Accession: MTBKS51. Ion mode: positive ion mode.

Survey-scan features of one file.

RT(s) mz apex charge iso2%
113 613.147 4.1e2 1 17
113 308.078 1.9e2 - -
114 182.076 3.3e2 - -
114 165.050 2.2e2 - -
118 132.097 4.3e2 - -
121 121.060 4.1e2 - -
122 147.042 4.1e2 - -
123 132.095 5.2e2 - -
131 180.082 2.6e2 - -
139 538.114 6.0e2 1 16
144 227.071 2.3e2 1 -
144 226.059 1.1e3 - -
144 209.039 4.4e2 - -
144 180.061 3.0e2 - -
145 210.068 7.0e2 - -
145 164.065 4.0e2 1 -
145 192.060 2.5e2 - -
146 514.142 1.8e2 - -
146 192.062 2.0e2 - -
148 247.123 1.8e2 - -
152 310.071 3.2e2 - -
153 454.158 2.8e2 - -
153 240.044 2.0e2 - -
154 166.074 9.5e2 - -
154 120.072 7.7e2 - -
154 167.088 2.3e2 - -
154 121.082 1.8e2 - -
154 485.202 4.1e2 1 7
158 158.077 2.4e2 1 -
158 370.994 2.0e2 1 -
158 369.989 2.5e2 - -
159 384.106 3.2e2 - -
159 155.030 2.1e2 - -
159 590.044 1.7e2 1 -
162 220.112 2.7e2 - -
164 125.019 2.6e2 - -
174 192.136 4.6e2 1 -
188 392.136 1.7e2 1 -
189 250.141 2.4e2 1 -
189 250.139 3.1e2 1 -
